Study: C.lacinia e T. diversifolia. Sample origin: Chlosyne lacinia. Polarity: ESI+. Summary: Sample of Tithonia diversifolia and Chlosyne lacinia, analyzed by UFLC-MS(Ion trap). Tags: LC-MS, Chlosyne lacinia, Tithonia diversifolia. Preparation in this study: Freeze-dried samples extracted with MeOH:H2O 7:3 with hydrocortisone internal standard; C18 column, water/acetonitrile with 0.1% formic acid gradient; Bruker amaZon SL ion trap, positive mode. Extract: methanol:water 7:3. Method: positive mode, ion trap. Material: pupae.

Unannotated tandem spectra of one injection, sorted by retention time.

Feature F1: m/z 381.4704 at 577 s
mz_values: [143.1420,159.1113,161.1740,163.1536,165.1596,166.2106,171.1471,173.1993,181.2062,183.1216,184.0857,187.1614,189.1476,197.1804,199.1906,201.1044,205.1531,207.1169,215.1815,216.2420,219.1486,221.2514,225.1294,229.2416,233.2150,243.1835,244.2110,257.1726,261.1776,275.2159,279.2155,293.1773,331.1719,363.2615,364.1372]
intensity_values: [6,4,11,11,10,5,6,13,42,4,3,16,5,42,15,22,10,8,62,6,3,7,44,4,4,100,3,11,89,37,20,22,4,12,4]

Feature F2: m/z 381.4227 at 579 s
mz_values: [135.0927,141.1655,143.1418,145.1639,149.1678,157.1920,161.1743,163.1654,165.1828,171.1906,173.1674,175.0544,179.1900,181.1604,187.1745,193.1620,197.1846,199.1633,201.1405,203.1457,205.1350,215.1724,217.1917,219.2109,225.1444,233.1644,243.1524,257.2385,261.1825,275.1645,279.1776,293.1907,363.3931]
intensity_values: [3,3,4,12,5,11,12,12,11,8,11,3,7,13,18,7,67,16,22,5,10,67,12,3,18,8,100,5,89,25,16,13,4]

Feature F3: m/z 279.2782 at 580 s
mz_values: [149.1259,191.2419,201.0771,205.1446,219.1157,223.2111,225.0544,261.1794]
intensity_values: [100,4,13,54,72,9,3,5]

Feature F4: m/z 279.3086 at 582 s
mz_values: [149.0963,201.1336,205.1292,219.1212,220.1481,251.2052]
intensity_values: [100,20,41,82,4,7]

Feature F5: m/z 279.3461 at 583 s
mz_values: [137.1784,149.1594,201.0964,205.1023,219.1418]
intensity_values: [4,100,9,55,75]

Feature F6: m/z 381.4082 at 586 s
mz_values: [129.1636,145.1781,147.1805,149.1592,154.1993,158.1825,161.1336,163.1651,169.2119,173.1843,179.1901,181.2176,183.1683,185.1427,187.2118,189.1284,197.1562,199.1633,200.0856,201.2251,205.2039,215.1902,217.1676,221.1456,225.1658,229.2135,233.1023,243.1830,249.1795,261.1857,275.2012,279.1981,293.2394,331.1963,363.1900,364.0549]
intensity_values: [3,7,4,4,5,5,9,4,17,7,10,36,4,5,28,5,30,18,5,15,4,28,6,11,26,5,11,100,4,74,22,5,20,5,5,7]

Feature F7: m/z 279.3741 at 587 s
mz_values: [149.1411,167.1411,191.1606,201.1108,205.1311,219.1384,223.1897,261.1673]
intensity_values: [71,7,5,20,38,100,5,5]

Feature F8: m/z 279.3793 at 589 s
mz_values: [149.1454,201.1317,205.1283,219.1409,221.1483,233.2561,237.9920,261.1170]
intensity_values: [100,13,38,88,3,4,3,4]

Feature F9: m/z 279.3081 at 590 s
mz_values: [149.1420,201.1100,205.1190,218.2730,219.1299,223.1462,243.2732]
intensity_values: [100,17,36,3,83,6,4]

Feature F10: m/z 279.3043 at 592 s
mz_values: [149.1653,191.1261,201.1464,205.1548,219.1531]
intensity_values: [90,13,16,31,100]

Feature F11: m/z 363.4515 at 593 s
mz_values: [121.1640,159.1926,169.0858,175.1737,181.2007,183.1769,207.2016,209.2353,221.2250,223.2346,227.2598,231.2572,235.1768,239.2622,241.2357,243.2724,249.2220,251.2375,253.3086,261.2122,263.2401,265.2274,266.1658,267.2667,269.2310,273.2823,279.2591,281.2476,285.2331,291.2584,297.2605,299.2181,309.2769,315.2316,327.2468,345.2513]
intensity_values: [18,5,7,6,5,6,14,15,21,30,6,6,6,14,14,6,17,15,7,11,13,7,5,46,12,13,21,33,11,28,36,6,83,8,100,54]

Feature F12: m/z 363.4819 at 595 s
mz_values: [147.1503,169.2037,183.1708,185.1871,199.2106,201.2456,207.2634,209.1900,211.2273,215.1971,223.1925,227.2717,239.2356,241.2574,243.1693,245.2321,247.2682,249.2872,251.2039,253.2308,261.2825,263.2448,265.2190,267.2549,269.2773,271.3077,273.2814,279.2951,281.2230,285.2657,291.2776,297.2580,309.2490,327.2840,328.1953,345.2761]
intensity_values: [8,6,10,8,8,8,6,7,10,10,22,9,22,12,8,10,7,13,15,11,9,8,9,43,31,11,11,18,21,10,46,40,89,100,6,37]

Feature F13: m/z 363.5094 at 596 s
mz_values: [121.1625,157.1516,171.1771,185.1580,197.1824,201.1535,209.2529,213.2296,221.2680,223.2328,225.2162,227.2014,231.1807,235.2295,237.2064,239.1950,241.2277,247.1534,251.2872,261.2928,263.2133,265.2894,267.2370,269.2576,273.3353,279.3008,281.2747,285.2998,291.2397,297.2587,299.2803,309.2714,310.3289,315.2689,327.2654,345.2944]
intensity_values: [17,8,7,6,7,16,17,8,7,19,13,7,7,6,6,13,14,11,20,7,13,9,39,7,7,7,26,6,44,29,7,95,7,10,100,27]

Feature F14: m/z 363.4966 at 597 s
mz_values: [147.1827,169.0888,171.1124,183.2188,187.1568,201.2401,209.2297,211.2387,213.2122,219.2421,221.1795,223.2390,225.2339,227.2518,237.2246,239.2226,243.1598,249.1935,251.2560,253.2401,263.2629,265.2547,267.2418,269.1600,273.2633,279.2714,281.2078,285.2784,287.2810,291.2413,297.2908,299.2726,309.2404,315.2186,327.2682,345.2513]
intensity_values: [7,8,6,12,7,9,13,14,19,11,6,10,10,7,11,17,11,20,10,6,10,9,59,15,11,13,26,19,6,40,35,9,85,19,100,40]

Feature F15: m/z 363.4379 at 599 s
mz_values: [127.1477,155.1795,157.1953,169.1851,173.1476,175.1831,185.1684,193.1852,197.2135,201.1481,205.1483,207.2373,211.1198,215.2091,223.2401,229.1417,231.2195,235.2055,239.1938,249.2367,251.3155,253.2645,258.2128,263.2732,266.2418,267.2171,269.2732,279.2167,281.3025,285.1625,291.2410,297.2551,299.2108,309.2306,327.3221,345.3622]
intensity_values: [8,9,18,17,7,23,7,17,17,9,7,25,10,21,14,10,14,18,14,23,10,21,16,6,9,70,32,23,21,7,54,73,12,100,63,69]

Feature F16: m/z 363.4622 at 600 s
mz_values: [175.1530,185.1653,195.1746,197.1984,201.1934,209.1448,213.1888,215.2096,217.1576,219.1872,223.1721,235.2198,237.1724,239.2779,241.2555,243.2415,245.2377,248.1906,249.2788,251.2652,253.2420,257.2324,263.2838,267.2397,269.2982,279.2930,281.2210,283.2063,287.2596,291.2626,297.2579,301.2108,309.3087,315.2452,327.2363,345.2712]
intensity_values: [18,11,8,17,8,8,8,11,10,9,11,8,8,11,15,12,12,10,22,19,8,9,19,53,19,15,45,12,12,35,30,8,100,9,74,37]

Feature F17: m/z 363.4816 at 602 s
mz_values: [169.2033,171.1795,175.2022,185.2331,187.2395,197.2107,201.2106,203.1482,207.1796,211.2229,213.1942,223.2507,225.2208,231.2210,239.2899,243.1359,245.2108,248.2422,249.2161,250.2418,251.3106,267.2097,269.3292,271.2107,273.1980,281.2496,283.2747,285.2110,287.2410,289.3038,291.2424,297.2048,302.1485,309.3048,327.2578,345.3003]
intensity_values: [8,12,21,16,8,14,5,19,10,25,12,20,18,13,23,11,14,20,20,10,26,70,14,10,10,30,7,5,8,6,30,100,10,88,92,40]

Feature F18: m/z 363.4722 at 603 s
mz_values: [147.1719,167.1795,171.1909,175.0233,185.1929,187.0941,189.2108,193.2015,199.2313,209.2105,211.2417,221.2026,223.2343,229.2509,231.2372,233.2232,241.2226,242.2105,249.2580,251.2390,253.3011,261.1624,267.2491,269.3041,273.2102,279.1799,281.2045,283.3080,285.1747,291.2139,297.2471,299.3059,309.2510,327.2894,345.3152,346.2369]
intensity_values: [13,3,4,5,7,5,3,8,6,8,4,7,5,8,3,3,25,5,22,23,6,7,63,14,17,9,35,8,5,33,12,9,57,100,41,8]

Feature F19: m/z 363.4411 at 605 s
mz_values: [145.1360,155.1703,171.1696,175.1750,181.1170,183.1325,185.2257,188.1173,189.2219,197.2042,199.2105,201.1481,209.1469,223.2341,225.2185,231.1810,237.2052,239.1833,241.3002,243.1870,247.3020,249.1459,251.2295,253.2650,263.2083,267.2214,269.2841,279.0648,281.1721,282.2733,285.2769,291.2313,297.2305,309.2521,327.2980,345.2451]
intensity_values: [8,6,8,5,7,6,8,6,8,7,7,6,9,35,14,13,8,7,11,7,5,6,34,6,10,29,17,6,18,5,19,34,30,57,100,24]

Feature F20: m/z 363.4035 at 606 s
mz_values: [147.1608,155.1591,171.1639,183.1845,185.1780,195.2101,197.1986,203.2207,215.2442,217.1408,219.2112,223.2387,225.2363,227.2117,231.2096,235.1968,239.1522,241.2497,245.2056,247.2895,249.0705,251.2587,257.1797,262.2108,267.2889,269.2310,270.3045,279.2600,281.3058,291.2450,297.2061,299.2769,303.3046,309.2912,327.2964,345.3117]
intensity_values: [10,10,20,9,12,11,23,17,23,9,10,24,27,20,13,25,43,25,14,10,14,33,13,9,43,26,9,20,44,82,47,9,11,93,100,59]

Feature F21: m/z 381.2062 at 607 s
mz_values: [145.1492,148.9367,157.1483,159.0785,161.1598,163.1822,166.1170,171.1845,172.1592,175.1224,179.1988,181.1521,183.1527,187.1760,193.2441,197.1947,199.1705,201.1597,203.1755,215.1862,217.2081,221.0966,225.1868,229.2642,233.2059,243.1571,247.2256,257.2173,261.1927,265.2792,275.1333,293.1901,331.1322,349.1798,363.2697,364.2107]
intensity_values: [10,6,10,5,14,13,5,6,7,6,10,13,4,14,8,54,18,26,10,53,4,8,32,6,4,100,10,5,80,4,21,9,5,7,13,4]

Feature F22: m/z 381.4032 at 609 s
mz_values: [121.1322,145.0370,147.1380,155.1588,157.0315,163.0974,171.1560,175.1072,179.1834,181.1400,185.1974,189.0853,195.0233,197.2036,199.1816,201.2109,205.1378,215.2112,217.2156,225.1469,229.2098,233.2639,243.1662,247.1682,257.1183,261.1937,275.2092,279.2575,293.2268,325.1171,331.2105,335.0233,348.7736,363.2134,364.1169]
intensity_values: [7,4,4,14,6,4,11,5,7,32,6,4,4,46,44,28,6,64,3,37,6,11,100,14,12,90,47,6,6,6,5,5,12,10,7]

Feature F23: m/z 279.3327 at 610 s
mz_values: [149.1052,167.2117,201.1422,205.1197,219.1385,222.9640,261.1342]
intensity_values: [100,4,14,44,73,3,6]

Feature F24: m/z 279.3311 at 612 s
mz_values: [149.1520,201.1242,205.1502,219.1502,243.2294,261.2064]
intensity_values: [100,17,67,91,6,3]

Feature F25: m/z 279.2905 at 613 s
mz_values: [149.1295,175.1169,183.1603,187.1170,201.2304,205.1563,219.1048,220.1482,243.1580,261.1846]
intensity_values: [84,5,4,3,9,61,100,5,5,8]

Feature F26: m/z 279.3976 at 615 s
mz_values: [149.1167,201.0582,205.0731,205.2446,219.1349,223.2107,243.1479,261.0234]
intensity_values: [90,29,41,5,100,4,5,5]

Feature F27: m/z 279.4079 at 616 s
mz_values: [149.1256,191.2107,201.0443,205.1323,219.1484,243.0440]
intensity_values: [58,4,5,44,100,4]

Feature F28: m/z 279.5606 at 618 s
mz_values: [149.1248,201.1314,205.1428,215.1761,219.1272,261.2084]
intensity_values: [100,17,52,7,95,4]

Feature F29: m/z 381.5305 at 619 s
mz_values: [147.1707,161.1375,163.1357,165.1729,169.2030,173.1602,175.2116,176.1480,181.2096,182.1171,184.1702,187.1879,197.1857,199.1825,201.1861,203.1827,205.1122,207.2056,214.8855,215.2018,217.2090,225.1890,229.2680,233.2815,243.1945,247.2115,257.2033,261.1857,275.2348,279.1423,293.2244,331.2407,345.3985,363.2307,364.1211]
intensity_values: [4,6,10,3,14,7,5,3,21,4,14,13,53,11,18,3,4,8,3,64,5,34,12,4,100,11,5,68,20,9,19,13,5,8,3]

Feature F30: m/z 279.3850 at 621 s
mz_values: [149.1228,201.2504,205.1499,219.0806,243.2522,261.3215]
intensity_values: [86,13,38,100,7,6]

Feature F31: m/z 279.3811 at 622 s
mz_values: [149.1386,166.9920,191.1483,201.1186,204.2604,205.1411,219.1171,225.0543,233.1793,243.2733,261.1750]
intensity_values: [91,3,3,22,3,40,100,4,3,3,6]

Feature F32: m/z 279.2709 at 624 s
mz_values: [149.1246,167.0315,191.1167,201.2515,205.1286,219.1719,223.0856,233.1170,237.1482,261.1624]
intensity_values: [100,4,3,5,27,57,3,3,3,9]

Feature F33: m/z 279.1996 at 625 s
mz_values: [149.1336,201.1172,205.1191,215.1797,219.1401,254.0241]
intensity_values: [100,21,40,4,65,3]

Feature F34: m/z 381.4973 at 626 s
mz_values: [147.1017,161.1729,169.1473,171.1994,179.1354,181.1375,183.1801,184.2015,187.2408,189.2009,197.1820,198.2420,199.1550,201.1548,205.0809,215.1836,217.1147,221.2313,225.1805,229.0792,233.2841,243.1631,247.1974,261.2006,275.1909,275.3393,279.1735,293.2275,319.2421,331.2698,349.3359,350.0858,363.2839]
intensity_values: [5,13,11,12,8,28,7,4,8,7,55,3,14,20,7,62,5,8,30,13,4,100,10,37,30,4,16,18,4,7,7,5,5]

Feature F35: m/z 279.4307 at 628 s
mz_values: [149.1163,167.1024,201.1101,205.1411,219.1459,233.1556,262.9296]
intensity_values: [100,6,11,24,62,3,3]

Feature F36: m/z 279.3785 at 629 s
mz_values: [149.1233,177.1169,191.1831,201.1207,205.1337,219.1297,223.1423,235.1541]
intensity_values: [100,3,8,12,54,92,7,6]

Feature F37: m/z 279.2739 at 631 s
mz_values: [149.0977,201.1652,205.1106,219.1043,223.2421,233.0660]
intensity_values: [100,8,52,57,3,10]

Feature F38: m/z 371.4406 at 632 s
mz_values: [129.1718,147.1513,241.2577,259.2927,354.2420,354.9832]
intensity_values: [100,66,10,37,8,10]

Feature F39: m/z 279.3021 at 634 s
mz_values: [149.1051,167.0173,201.1155,205.1200,207.2420,219.0860,223.1157,225.0857]
intensity_values: [100,4,18,50,6,97,6,4]

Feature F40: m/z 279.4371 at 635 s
mz_values: [109.0858,149.1221,201.1467,205.1497,219.1582,223.1122,233.1339,237.0545,261.2183]
intensity_values: [3,100,18,40,87,3,5,4,8]
